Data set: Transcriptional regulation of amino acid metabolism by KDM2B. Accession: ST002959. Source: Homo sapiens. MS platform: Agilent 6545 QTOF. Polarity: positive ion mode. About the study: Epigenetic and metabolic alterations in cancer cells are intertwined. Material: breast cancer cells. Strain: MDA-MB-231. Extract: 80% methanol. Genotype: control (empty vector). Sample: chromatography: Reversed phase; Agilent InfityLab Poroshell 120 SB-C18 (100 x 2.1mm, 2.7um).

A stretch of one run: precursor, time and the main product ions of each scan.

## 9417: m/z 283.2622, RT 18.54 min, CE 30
57.0708:63; 67.0551:22; 69.0706:58; 71.0862:49; 73.0401:21; 81.0706:52; 83.0861:68; 85.1017:34; 89.0604:32; 95.0862:72; 97.1017:65; 101.0602:21; 107.0858:26; 109.1013:38; 111.0809:24; 121.1022:33; 123.1165:19; 135.1174:46; 149.1336:26; 235.1315:15; 265.2516:15; 283.2613:100.

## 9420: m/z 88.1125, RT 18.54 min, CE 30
53.0394:4; 55.0551:100; 56.0585:14; 58.0659:2; 59.0501:5; 60.0817:7; 68.0503:3; 69.0706:5; 70.0661:86; 72.9987:12.

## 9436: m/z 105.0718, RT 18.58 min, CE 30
53.0394:4; 58.0659:10; 60.0818:80; 72.0498:6; 73.0461:77; 90.0604:11; 91.0567:100.

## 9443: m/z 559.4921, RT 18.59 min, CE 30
57.0708:2; 106.9986:2; 138.9883:6; 141.0039:5; 156.9988:26; 171.0155:3; 172.9925:3; 181.0699:10; 193.0727:3; 197.0674:7; 237.1343:11; 253.1293:4; 375.2740:8; 377.2893:100; 378.2920:17; 391.3027:10; 393.2873:5; 431.3356:3; 433.3568:73; 434.3607:13; 489.4193:13.

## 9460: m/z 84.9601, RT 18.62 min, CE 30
55.0551:2; 56.0502:41; 56.9656:23; 68.0253:4; 70.9812:2; 71.9525:31; 84.9604:100.

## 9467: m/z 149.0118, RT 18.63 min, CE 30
50.8588:24; 51.5971:24; 65.5972:22; 71.6495:42; 72.5436:25; 84.9604:100.

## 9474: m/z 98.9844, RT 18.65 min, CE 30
55.0551:1; 56.0506:1; 71.0498:1; 80.9745:1; 83.0861:1; 98.9844:100.

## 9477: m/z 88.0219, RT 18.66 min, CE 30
53.0394:4; 55.0551:100; 56.0585:7; 57.0708:2; 59.0501:3; 60.0817:3; 69.0706:5; 70.0662:56; 72.9988:8.

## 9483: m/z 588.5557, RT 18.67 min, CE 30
57.0708:15; 183.0508:18; 199.0448:38; 239.1140:15; 255.1080:38; 295.8926:14; 328.3751:14; 347.2817:100; 348.2786:18; 356.9825:12; 363.2755:67; 397.9293:13; 403.3444:55; 419.3397:87; 420.3352:18; 435.3396:16; 475.4008:27; 501.5829:15.

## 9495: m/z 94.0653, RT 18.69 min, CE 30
57.5577:1; 62.6140:1; 70.9437:5; 94.0656:100.

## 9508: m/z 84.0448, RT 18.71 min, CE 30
55.0552:9; 56.0503:23; 56.9656:4; 71.9530:5; 84.0453:100.

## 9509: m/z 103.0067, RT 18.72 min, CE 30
57.0708:4; 58.0659:43; 60.0817:5; 72.0817:15; 74.0971:100; 75.1004:7; 84.9604:3; 87.0681:4.

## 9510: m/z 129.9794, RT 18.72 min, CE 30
67.9323:3; 70.9426:2; 74.0970:3; 84.0453:100; 85.0488:3; 86.0068:15; 88.9529:4; 102.9686:3; 114.9570:4; 116.9728:6.

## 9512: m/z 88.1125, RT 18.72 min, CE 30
53.0394:2; 55.0552:53; 56.0585:7; 59.0501:3; 60.0817:8; 68.0503:3; 69.0706:4; 70.0662:100; 72.9987:14.

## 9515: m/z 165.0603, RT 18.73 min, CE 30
56.9430:9; 72.9378:21; 74.9537:13; 86.9533:7; 87.9719:2; 88.9688:67; 89.9406:4; 90.9480:14; 99.9355:6; 101.0090:6; 102.9478:5; 104.9643:100; 105.9346:2; 106.9795:3; 117.9457:6; 118.9423:19; 120.0810:3; 122.9740:13; 131.9619:3; 132.9583:50; 136.9533:6; 150.9692:28.

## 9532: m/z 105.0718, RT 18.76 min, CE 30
54.9920:2; 58.0659:4; 60.0818:30; 72.0498:6; 72.9378:3; 73.0461:55; 77.0268:3; 90.0604:6; 91.0567:100; 100.0911:3; 105.0715:11.

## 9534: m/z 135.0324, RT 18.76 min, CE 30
58.9436:4; 66.9106:4; 74.0118:4; 84.9603:100; 88.9911:3; 89.9098:4; 91.0551:9; 95.0493:5; 102.9706:8; 104.9480:13; 106.1212:3; 107.0501:20; 121.9663:4.

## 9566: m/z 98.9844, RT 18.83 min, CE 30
55.0551:1; 70.0656:1; 83.0861:1; 98.9844:100.

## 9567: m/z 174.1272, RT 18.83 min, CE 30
56.9431:5; 72.9378:43; 88.0221:84; 88.9330:6; 89.9405:5; 90.9480:15; 96.9630:5; 97.9696:11; 98.9601:38; 104.9643:5; 113.9639:100; 114.9638:19; 127.9799:12; 130.0324:75; 130.9669:7; 131.9749:16; 141.9583:46; 142.9501:9; 159.0127:9; 159.9700:24; 160.9603:6; 174.1287:73.

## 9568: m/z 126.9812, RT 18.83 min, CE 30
62.9301:44; 72.0921:23; 82.0656:22; 84.9604:97; 99.0040:20; 109.8706:11; 113.0191:100; 113.9640:19.

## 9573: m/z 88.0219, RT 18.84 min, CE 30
53.0394:2; 55.0552:48; 56.0506:6; 59.0501:2; 60.0817:4; 68.0503:3; 69.0707:9; 70.0662:100; 72.9988:18.

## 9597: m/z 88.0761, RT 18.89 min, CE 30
55.0552:8; 56.0506:2; 60.0817:1; 68.0503:1; 69.0706:1; 70.0662:25; 72.0451:1; 72.9987:5; 88.0762:100.

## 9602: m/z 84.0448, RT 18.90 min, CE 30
55.0551:5; 56.0502:21; 56.9655:1; 71.9527:2; 84.0453:100.

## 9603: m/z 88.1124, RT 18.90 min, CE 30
55.0552:12; 56.0506:5; 60.0817:4; 68.0503:3; 69.0706:3; 70.0662:100; 71.0691:3; 72.9987:18.

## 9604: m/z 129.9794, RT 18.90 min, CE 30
57.0708:5; 58.0659:3; 64.9341:2; 84.0453:100; 86.0068:17; 100.1130:2; 100.9957:2; 102.9686:4; 114.9558:3; 116.9716:6; 118.0578:2; 119.1505:2.

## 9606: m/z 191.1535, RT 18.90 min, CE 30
57.0709:6; 59.0502:9; 67.9355:3; 83.9307:2; 84.9604:3; 93.0376:5; 102.9488:2; 113.9640:4; 117.0724:2; 119.9514:3; 126.9264:2; 127.9567:16; 128.9508:3; 135.0832:3; 144.9585:3; 145.9668:37; 146.9620:2; 148.1126:22; 159.9810:5; 163.9776:16; 177.9566:3; 191.1533:100.

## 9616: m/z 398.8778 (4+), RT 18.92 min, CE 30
118.9817:4; 140.1429:100; 141.1469:12; 311.4866:5; 322.5174:5; 343.2600:4; 343.6524:4; 545.4922:11; 545.9880:5; 601.5541:14; 602.0441:9; 657.6099:9; 658.1220:6; 658.6187:5; 803.1792:5; 950.8373:8; 951.8392:5; 1062.9540:13; 1063.9738:12; 1089.9841:7; 1175.0743:12; 1176.1066:7.

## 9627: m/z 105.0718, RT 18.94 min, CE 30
58.0659:5; 60.0818:32; 72.9378:7; 73.0461:57; 74.0414:4; 90.0604:9; 91.0568:100.

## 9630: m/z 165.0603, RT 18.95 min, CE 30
55.9353:3; 56.9430:9; 72.9377:22; 74.9537:15; 86.9533:8; 88.9688:72; 89.9404:3; 90.9480:14; 99.9354:6; 101.0090:3; 102.9478:5; 104.9643:100; 105.9348:5; 106.9796:3; 117.9459:7; 118.9435:20; 120.0809:4; 122.9740:12; 131.9620:2; 132.9583:50; 136.9533:5; 150.9692:28.

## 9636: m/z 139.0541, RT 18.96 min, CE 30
74.9316:73; 112.9667:100; 122.0596:64; 125.0395:88.

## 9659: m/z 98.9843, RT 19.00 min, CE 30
55.0551:1; 70.0661:1; 71.0498:1; 80.9745:1; 83.0861:1; 98.9844:100.

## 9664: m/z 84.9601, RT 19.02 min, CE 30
56.0502:100; 56.9659:12; 68.0253:6; 71.9525:18; 84.9604:62.

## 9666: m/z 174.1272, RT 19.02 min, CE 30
56.9430:7; 72.9378:48; 88.0221:85; 88.9328:5; 89.9405:5; 90.9481:20; 97.9696:12; 98.9602:21; 104.9642:6; 113.9640:100; 114.9639:24; 127.9800:9; 130.0325:79; 130.9670:8; 131.9751:20; 141.9585:46; 142.9485:5; 148.9766:6; 159.0128:18; 159.9702:24; 160.9591:6; 174.1267:77.

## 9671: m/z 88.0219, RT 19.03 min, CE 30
55.0551:7; 56.0503:5; 60.0817:3; 68.0503:3; 69.0706:5; 70.0662:100; 72.9987:16.

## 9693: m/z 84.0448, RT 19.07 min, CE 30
55.0551:3; 56.0506:21; 56.9655:1; 71.9524:1; 84.0453:100.

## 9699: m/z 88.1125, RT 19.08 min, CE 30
55.0551:3; 56.0506:6; 60.0817:3; 68.0503:3; 69.0706:2; 70.0662:100; 71.0691:2; 72.0451:2; 72.9987:15.

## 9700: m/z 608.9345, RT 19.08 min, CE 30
97.0290:20; 136.0623:3; 151.0502:5; 152.0569:100; 247.0678:2; 310.2131:2; 382.9116:2; 383.9227:4; 407.8533:5; 462.8735:23; 463.8864:9; 484.5155:2.

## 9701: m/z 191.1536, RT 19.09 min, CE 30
57.0709:4; 59.0503:5; 67.9355:2; 83.9307:3; 90.9480:1; 93.0375:5; 102.9488:2; 113.9643:3; 115.9666:2; 119.9514:3; 127.9565:17; 128.9506:4; 135.0832:3; 144.9584:3; 145.9668:32; 146.9620:1; 148.1126:23; 159.9812:5; 163.9775:16; 177.9566:2; 181.9889:2; 191.1533:100.

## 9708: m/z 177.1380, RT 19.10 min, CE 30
59.0501:4; 84.9604:42; 88.0221:17; 89.0253:5; 90.0183:13; 100.9591:27; 114.9569:10; 116.9524:25; 117.9592:15; 118.9681:13; 119.9751:23; 131.0360:8; 132.0282:12; 132.9671:4; 134.0968:26; 134.9624:10; 144.9485:5; 145.9551:4; 149.0235:9; 162.9583:5; 163.9648:6; 177.1377:100.

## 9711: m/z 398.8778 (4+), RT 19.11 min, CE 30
120.2485:3; 140.1431:100; 141.1469:8; 358.7933:3; 466.4645:3; 545.4922:6; 545.9880:4; 601.5597:17; 602.0582:13; 602.5488:9; 657.6259:7; 658.1220:7; 671.6333:4; 950.8373:8; 951.8392:8; 1062.9540:14; 1063.9738:10; 1175.0743:11; 1203.1116:6; 1257.5319:4.

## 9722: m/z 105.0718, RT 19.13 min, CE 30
57.0524:8; 58.0659:26; 60.0818:68; 72.9378:28; 73.0460:41; 90.9480:16; 91.0568:100.

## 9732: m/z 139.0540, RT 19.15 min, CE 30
59.9671:41; 112.9667:65; 122.0609:68; 125.0395:100.

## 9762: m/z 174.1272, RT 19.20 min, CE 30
56.9430:5; 72.9378:52; 88.0221:86; 88.9331:5; 89.9404:5; 90.9481:17; 97.9696:12; 98.9601:11; 104.9644:5; 113.9640:100; 114.9639:15; 127.9797:7; 130.0325:77; 130.9671:8; 131.9751:18; 132.0814:4; 141.9585:52; 148.9767:5; 159.0129:30; 159.9700:26; 161.0091:4; 174.1289:78.

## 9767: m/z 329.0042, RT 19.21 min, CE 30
98.9844:100; 174.9919:6; 176.9902:4; 283.1819:3.

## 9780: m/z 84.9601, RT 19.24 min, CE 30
56.0502:100; 56.9656:9; 68.0253:5; 71.9525:14; 84.9604:33.

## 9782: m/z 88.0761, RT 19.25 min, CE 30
56.0502:1; 60.0817:1; 68.0503:1; 70.0662:27; 72.9988:4; 88.0762:100.

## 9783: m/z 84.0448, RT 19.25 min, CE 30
55.0552:2; 56.0502:19; 56.9655:1; 71.9524:1; 84.0453:100.

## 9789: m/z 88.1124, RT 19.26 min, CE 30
56.0502:4; 60.0817:2; 70.0661:100; 71.0691:3; 72.0451:3; 72.9987:15.

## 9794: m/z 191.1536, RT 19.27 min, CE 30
57.0709:7; 59.0502:5; 67.9355:2; 70.9732:3; 83.9307:3; 93.0373:6; 102.9488:2; 113.9639:4; 114.9488:2; 115.9666:2; 119.9514:3; 127.9566:17; 128.9509:7; 135.0832:3; 144.9585:3; 145.9667:38; 146.9620:2; 148.1126:23; 159.9827:5; 163.9775:19; 177.9565:7; 191.1533:100.

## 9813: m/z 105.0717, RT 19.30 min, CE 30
55.9353:23; 56.9431:15; 58.0659:19; 60.0818:100; 72.9379:64; 73.0466:31; 90.9480:36; 91.0568:74.

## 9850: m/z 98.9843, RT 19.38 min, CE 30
55.0551:1; 70.0661:1; 71.0498:1; 72.0451:1; 83.0861:1; 98.9844:100.

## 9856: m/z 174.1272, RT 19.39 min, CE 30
56.9431:7; 72.9378:47; 88.0221:73; 88.9330:5; 89.9405:5; 90.9480:16; 97.9696:11; 98.9604:6; 104.9632:4; 113.9640:100; 114.9637:11; 116.9665:4; 127.9798:7; 130.0325:68; 130.9672:7; 131.9736:19; 141.9585:44; 148.9766:6; 159.0128:56; 159.9700:25; 161.0089:9; 174.1288:65.

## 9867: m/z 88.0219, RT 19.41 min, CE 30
56.0502:4; 68.0503:2; 69.0706:2; 70.0662:100; 72.9987:12.

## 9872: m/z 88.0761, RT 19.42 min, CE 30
56.0502:1; 68.0503:1; 69.0706:1; 70.0661:26; 72.9987:4; 88.0762:100.

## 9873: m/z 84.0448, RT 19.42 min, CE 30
55.0551:1; 56.0502:19; 56.9655:1; 71.9524:1; 84.0453:100.

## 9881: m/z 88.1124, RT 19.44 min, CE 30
56.0502:5; 68.0503:2; 70.0661:100; 71.0691:2; 72.0451:3; 72.9987:13.

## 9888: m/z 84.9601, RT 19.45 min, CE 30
56.0506:100; 56.9659:7; 68.0253:6; 71.9525:9; 84.9604:29.

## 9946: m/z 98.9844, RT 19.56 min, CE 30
55.0551:1; 70.0656:1; 71.0498:1; 80.9745:1; 82.0296:1; 98.9844:100.

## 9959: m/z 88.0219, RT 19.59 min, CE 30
56.0502:5; 68.0503:2; 70.0662:100; 72.9987:11.

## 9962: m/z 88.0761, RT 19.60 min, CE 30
56.0507:1; 68.0503:1; 69.0706:1; 70.0662:28; 72.9988:3; 88.0762:100.

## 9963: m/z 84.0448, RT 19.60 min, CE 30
55.0552:2; 56.0502:19; 56.9659:1; 71.9530:1; 84.0453:100.

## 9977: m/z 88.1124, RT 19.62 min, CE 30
56.0505:6; 68.0503:2; 70.0661:100; 72.0451:2; 72.9987:12.

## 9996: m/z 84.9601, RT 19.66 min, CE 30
56.0502:100; 56.9659:6; 68.0253:4; 71.9525:8; 84.9604:29.
